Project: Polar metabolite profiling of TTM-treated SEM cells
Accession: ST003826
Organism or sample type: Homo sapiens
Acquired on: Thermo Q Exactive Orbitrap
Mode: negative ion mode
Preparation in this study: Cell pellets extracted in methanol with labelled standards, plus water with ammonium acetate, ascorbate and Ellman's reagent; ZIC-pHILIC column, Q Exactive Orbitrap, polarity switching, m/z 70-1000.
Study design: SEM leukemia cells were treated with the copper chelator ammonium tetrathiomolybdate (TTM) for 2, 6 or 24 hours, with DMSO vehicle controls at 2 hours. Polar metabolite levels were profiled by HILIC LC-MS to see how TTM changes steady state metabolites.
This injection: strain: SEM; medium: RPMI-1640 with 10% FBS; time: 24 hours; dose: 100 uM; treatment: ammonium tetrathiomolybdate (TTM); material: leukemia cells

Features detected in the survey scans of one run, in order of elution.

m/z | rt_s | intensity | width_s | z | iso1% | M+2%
259.984 | 1047 | 5.1e5 | 65 | - | - | -
96.977 | 1047 | 4.0e5 | 46 | - | - | -
303.974 | 1047 | 3.6e5 | 42 | - | - | -
394.991 | 1047 | 3.3e5 | 115 | - | - | -
239.140 | 1047 | 3.2e5 | 305 | - | - | -
394.985 | 1047 | 2.7e5 | 67 | - | - | -
351.978 | 1047 | 2.4e5 | 67 | - | - | -
293.175 | 1048 | 1.4e6 | 322 | - | - | -
166.054 | 1048 | 1.0e6 | 380 | 1 | 7 | -
217.035 | 1052 | 3.6e5 | 7 | - | - | -
257.981 | 1052 | 3.2e5 | 6 | - | - | -
394.937 | 1052 | 2.1e5 | 13 | - | - | -
121.029 | 1056 | 9.8e5 | 11 | - | - | -
155.947 | 1056 | 2.2e5 | 106 | - | - | -
154.947 | 1060 | 2.1e6 | 127 | - | - | -
364.990 | 1064 | 2.1e6 | 5 | - | - | -
288.949 | 1064 | 9.2e5 | 5 | - | - | -
210.972 | 1064 | 6.7e5 | 5 | - | - | -
217.035 | 1064 | 4.4e5 | 5 | - | - | -
268.993 | 1064 | 3.9e5 | 19 | 1 | 12 | -
257.981 | 1064 | 3.8e5 | 11 | - | - | -
270.938 | 1064 | 2.4e5 | 6 | - | - | -
366.986 | 1064 | 2.0e5 | 5 | - | - | -
279.052 | 1067 | 4.8e5 | 12 | - | - | -
121.029 | 1071 | 1.0e6 | 12 | - | - | -
116.928 | 1077 | 1.1e6 | 20 | - | - | -
188.020 | 1078 | 3.1e5 | 118 | - | - | -
94.993 | 1083 | 3.1e5 | 172 | - | - | -
204.913 | 1084 | 2.2e5 | 53 | - | - | -
244.905 | 1086 | 3.4e5 | 18 | - | - | -
310.877 | 1086 | 2.7e5 | 16 | - | - | -
145.014 | 1089 | 6.7e5 | 36 | - | - | -
146.966 | 1089 | 4.2e5 | 10 | - | - | -
127.999 | 1090 | 4.1e5 | 109 | - | - | -
416.841 | 1090 | 2.2e5 | 10 | - | - | -
169.098 | 1091 | 2.1e5 | 320 | - | - | -
123.902 | 1094 | 3.2e5 | 27 | - | - | -
140.978 | 1095 | 1.3e6 | 5 | - | - | -
106.041 | 1096 | 9.6e5 | 5 | - | - | -
109.040 | 1096 | 6.7e5 | 4 | - | - | -
83.025 | 1096 | 4.4e5 | 4 | - | - | -
136.051 | 1096 | 2.4e5 | 7 | - | - | -
132.056 | 1096 | 2.3e5 | 7 | - | - | -
148.051 | 1096 | 2.2e5 | 7 | - | - | -
144.975 | 1097 | 2.7e6 | 6 | - | - | -
91.030 | 1097 | 2.1e5 | 5 | - | - | -
121.029 | 1098 | 9.5e5 | 41 | - | - | -
146.024 | 1098 | 1.9e5 | 394 | - | - | -
91.022 | 1099 | 6.7e5 | 426 | - | - | -
82.974 | 1102 | 2.9e5 | 5 | - | - | -
416.946 | 1103 | 3.8e5 | 23 | - | - | -
162.952 | 1105 | 1.0e6 | 8 | - | - | -
186.972 | 1105 | 2.8e5 | 26 | - | - | -
138.999 | 1105 | 2.6e5 | 28 | - | - | -
637.293 | 1105 | 2.1e5 | 6 | - | - | -
232.924 | 1106 | 8.4e5 | 8 | - | - | -
666.280 | 1106 | 7.1e5 | 20 | - | - | -
168.973 | 1106 | 6.0e5 | 24 | - | - | -
123.970 | 1106 | 5.6e5 | 29 | - | - | -
614.801 | 1106 | 5.5e5 | 22 | - | - | -
825.227 | 1106 | 2.8e5 | 22 | - | - | -
388.887 | 1106 | 2.2e5 | 5 | - | - | -
348.887 | 1108 | 1.2e6 | 20 | - | - | -
82.975 | 1108 | 5.3e5 | 9 | - | - | -
182.988 | 1108 | 5.2e5 | 30 | - | - | -
860.048 | 1108 | 5.2e5 | 37 | - | - | -
898.206 | 1108 | 3.6e5 | 17 | - | - | -
131.968 | 1108 | 2.7e5 | 21 | - | - | -
696.774 | 1108 | 2.6e5 | 11 | - | - | -
845.725 | 1108 | 2.3e5 | 17 | - | - | -
707.771 | 1108 | 2.2e5 | 23 | - | - | -
306.921 | 1108 | 2.1e5 | 20 | - | - | -
237.931 | 1109 | 2.9e6 | 24 | - | - | -
295.906 | 1109 | 2.3e6 | 24 | - | - | -
162.953 | 1109 | 1.3e6 | 18 | - | - | -
296.907 | 1109 | 1.2e6 | 23 | 1 | 26 | -
162.967 | 1109 | 1.1e6 | 28 | - | - | -
228.943 | 1109 | 1.0e6 | 15 | - | - | -
230.947 | 1109 | 8.3e5 | 23 | - | - | -
295.404 | 1109 | 7.8e5 | 15 | - | - | -
162.965 | 1109 | 6.8e5 | 28 | - | - | -
508.834 | 1109 | 5.4e5 | 20 | - | - | -
633.795 | 1109 | 5.2e5 | 15 | - | - | -
99.006 | 1109 | 4.6e5 | 18 | - | - | -
165.973 | 1109 | 3.7e5 | 15 | - | - | -
188.930 | 1109 | 3.5e5 | 22 | - | - | -
595.816 | 1109 | 3.2e5 | 22 | - | - | -
344.899 | 1109 | 3.0e5 | 21 | - | - | -
411.883 | 1109 | 3.0e5 | 17 | - | - | -
792.243 | 1109 | 2.9e5 | 21 | - | - | -
580.812 | 1109 | 2.9e5 | 17 | - | - | -
270.961 | 1109 | 2.7e5 | 17 | - | - | -
732.092 | 1109 | 2.7e5 | 26 | - | - | -
146.986 | 1109 | 2.5e5 | 18 | - | - | -
213.970 | 1109 | 2.5e5 | 28 | - | - | -
334.869 | 1109 | 2.4e5 | 13 | - | - | -
310.954 | 1109 | 2.1e5 | 23 | - | - | -
164.964 | 1110 | 1.9e6 | 28 | - | - | -
416.898 | 1110 | 1.6e6 | 21 | - | - | -
106.041 | 1110 | 1.5e6 | 6 | - | - | -
